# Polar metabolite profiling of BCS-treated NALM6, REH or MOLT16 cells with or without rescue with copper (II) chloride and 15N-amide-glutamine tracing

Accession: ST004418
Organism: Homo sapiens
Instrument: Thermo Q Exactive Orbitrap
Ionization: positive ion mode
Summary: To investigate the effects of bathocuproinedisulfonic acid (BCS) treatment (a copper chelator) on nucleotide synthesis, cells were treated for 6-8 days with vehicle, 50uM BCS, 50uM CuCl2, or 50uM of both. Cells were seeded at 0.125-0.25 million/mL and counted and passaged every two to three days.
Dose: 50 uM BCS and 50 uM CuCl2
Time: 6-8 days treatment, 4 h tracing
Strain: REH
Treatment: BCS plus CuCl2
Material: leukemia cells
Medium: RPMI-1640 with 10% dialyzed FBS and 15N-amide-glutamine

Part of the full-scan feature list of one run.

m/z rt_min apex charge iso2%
110.027 9.15 2.0e6 - -
128.018 9.15 1.4e6 - -
251.036 9.15 1.4e6 - -
171.077 9.22 1.1e7 1 -
148.067 9.22 2.9e6 - -
148.080 9.22 2.8e6 - -
130.055 9.22 2.6e6 - -
132.054 9.22 2.4e6 - -
201.051 9.22 1.4e6 - -
148.121 9.22 1.3e6 - -
130.089 9.22 1.2e6 - -
148.027 9.22 9.0e5 - -
100.063 9.25 1.3e6 - -
81.045 9.25 1.2e6 - -
124.087 9.27 1.3e8 1 -
98.071 9.27 2.3e7 1 -
125.090 9.27 8.6e6 - -
218.066 9.27 2.8e6 1 -
368.081 9.27 2.6e6 - -
351.054 9.27 2.3e6 - -
370.096 9.27 1.5e6 - -
179.093 9.27 1.5e6 - -
202.071 9.27 1.3e6 - -
125.084 9.27 1.2e6 - -
140.082 9.27 1.2e6 - -
137.082 9.27 9.7e5 - -
163.098 9.27 9.0e5 - -
148.074 9.29 3.7e8 1 1
126.022 9.29 2.0e7 - -
84.044 9.29 1.7e7 1 -
131.053 9.29 1.6e7 1 -
147.077 9.29 9.9e6 1 16
219.061 9.29 1.2e6 - -
130.050 9.32 3.9e8 1 1
131.047 9.32 9.3e7 1 -
233.076 9.32 7.5e6 1 -
102.068 9.32 5.4e6 - -
209.077 9.32 1.3e6 - -
148.061 9.34 2.8e6 - -
361.056 9.37 1.1e7 - -
129.018 9.37 2.3e6 - -
493.110 9.37 1.5e6 1 -
215.066 9.37 1.2e6 - -
148.069 9.37 9.6e5 - -
394.077 9.37 9.6e5 - -
133.061 9.39 8.3e7 1 1
263.086 9.39 4.8e7 1 1
177.040 9.39 1.3e7 1 -
378.082 9.39 4.3e6 1 -
116.034 9.39 3.1e6 - -
194.066 9.39 2.6e6 1 -
141.018 9.39 2.6e6 - -
268.102 9.39 1.3e6 - -
95.013 9.39 1.1e6 - -
136.060 9.39 1.1e6 - -
87.055 9.42 5.5e6 - -
104.107 9.42 3.7e6 - -
90.055 9.42 3.3e6 - -
120.066 9.42 3.2e6 - -
134.058 9.42 9.7e5 - -
192.051 9.44 7.6e6 1 -
104.071 9.44 6.0e6 1 -
165.088 9.44 5.8e6 - -
106.050 9.44 5.5e6 - -
191.067 9.44 5.2e6 1 -
174.040 9.44 3.6e6 - -
199.022 9.44 2.9e6 - -
293.097 9.44 2.6e6 1 -
118.086 9.44 1.8e6 - -
362.059 9.44 1.7e6 - -
377.086 9.44 1.0e6 - -
86.060 9.44 9.6e5 - -
87.044 9.44 8.8e5 - -
190.071 9.44 8.8e5 - -
333.085 9.47 5.5e7 1 4
383.037 9.47 1.0e7 1 -
347.070 9.47 8.2e6 1 3
224.076 9.47 7.9e6 1 -
294.081 9.47 5.9e6 1 3
245.076 9.47 4.3e6 1 -
257.076 9.47 4.2e6 1 -
336.089 9.47 3.5e6 - -
250.091 9.47 3.2e6 1 -
329.060 9.47 3.0e6 1 -
360.059 9.47 2.7e6 - -
232.042 9.47 2.6e6 1 -
382.041 9.47 2.5e6 - -
210.061 9.47 2.5e6 - -
166.071 9.47 1.8e6 - -
276.070 9.47 1.6e6 - -
203.067 9.47 1.6e6 1 -
321.091 9.47 1.4e6 1 -
206.066 9.47 1.3e6 - -
322.075 9.47 1.3e6 - -
239.066 9.47 1.3e6 - -
231.061 9.47 1.2e6 - -
399.011 9.47 1.1e6 1 -
275.087 9.47 1.1e6 - -
537.042 9.47 1.0e6 1 -
276.997 9.47 9.9e5 - -
375.039 9.47 9.0e5 1 -
339.102 9.47 8.8e5 - -
102.055 9.54 1.3e7 - -
508.110 9.54 2.4e6 1 -
355.067 9.56 1.6e6 1 -
130.045 9.56 1.2e6 - -
148.061 9.59 3.3e8 1 1
84.044 9.59 1.9e7 1 -
131.053 9.59 8.1e6 - -
154.074 9.59 6.4e6 - -
149.058 9.59 3.6e6 1 -
184.064 9.59 1.5e6 - -
131.034 9.59 1.4e6 - -
144.066 9.61 3.4e6 - -
206.055 9.61 3.0e6 - -
136.064 9.61 1.9e6 - -
130.046 9.61 1.0e6 - -
148.054 9.64 2.2e6 - -
110.057 9.64 1.0e6 - -
124.087 9.66 5.9e7 - -
184.074 9.71 3.0e8 1 1
162.076 9.71 3.0e7 1 1
180.087 9.71 1.0e7 1 -
262.050 9.71 6.3e6 1 5
367.138 9.71 6.1e6 1 2
399.143 9.71 5.2e6 1 68
216.063 9.71 1.5e6 1 -
185.071 9.71 1.1e6 - -
125.000 9.73 1.9e6 - -
220.081 9.76 1.8e6 1 -
74.096 9.76 1.3e6 - -
184.080 9.76 1.1e6 - -
124.087 9.81 4.1e7 - -
84.044 9.83 5.5e6 - -
263.086 9.85 8.3e6 1 2
134.045 9.85 5.9e6 1 -
171.149 9.85 2.4e6 - -
688.130 9.85 2.1e6 1 15
139.055 9.85 1.7e6 - -
505.070 9.90 1.2e8 1 8
508.072 9.90 9.5e6 1 7
306.074 9.90 2.7e6 - -
173.021 9.95 6.8e6 1 -
527.052 9.95 3.7e6 1 9
98.984 9.95 1.7e6 - -
419.081 9.95 1.4e6 1 -
131.047 9.97 2.2e6 - -
261.071 9.97 1.5e6 1 -
196.061 9.97 1.4e6 - -
477.080 10.00 1.6e7 1 3
321.091 10.00 5.4e6 1 -
448.047 10.02 1.3e6 1 12
166.062 10.02 9.9e5 - -
250.091 10.07 5.7e6 1 -
302.086 10.12 1.2e6 1 -
148.073 10.14 1.4e7 - -
245.112 10.14 1.6e6 1 -
185.092 10.14 1.1e6 - -
122.097 10.14 9.1e5 - -
158.154 10.14 8.8e5 - -
428.035 10.17 1.8e6 1 63
166.071 10.19 3.7e8 1 1
608.089 10.19 1.6e6 - -
320.107 10.22 2.9e6 1 4
609.086 10.22 2.8e6 - -
610.079 10.22 2.1e6 1 -
230.065 10.22 1.8e6 - -
167.068 10.22 1.7e6 - -
120.066 10.24 7.3e6 1 -
320.060 10.24 1.1e6 1 -
459.070 10.27 3.9e6 1 -
205.083 10.27 1.2e6 - -
204.087 10.27 1.1e6 - -
293.097 10.29 8.6e6 1 2
162.076 10.31 6.6e6 - -
156.029 10.31 1.2e6 - -
131.034 10.31 9.9e5 - -
210.061 10.34 2.4e7 1 1
192.051 10.34 2.0e7 1 -
233.026 10.34 1.1e7 1 2
174.040 10.34 5.2e6 1 -
228.071 10.34 2.7e6 1 -
224.076 10.34 2.5e6 1 -
428.082 10.34 1.7e6 1 -
157.013 10.34 1.0e6 - -
128.034 10.34 9.9e5 - -
239.066 10.34 9.4e5 1 -
74.097 10.36 1.6e6 - -
146.045 10.36 9.7e5 - -
190.035 10.36 9.1e5 - -
377.081 10.36 8.9e5 1 -
191.067 10.39 6.1e6 1 -
329.060 10.39 2.3e6 1 -
332.060 10.39 9.8e5 1 -
350.070 10.41 2.9e6 1 -
208.045 10.41 2.3e6 1 -
164.056 10.41 1.6e6 - -
213.048 10.41 1.2e6 - -
390.063 10.41 1.0e6 1 -
368.081 10.41 9.4e5 - -
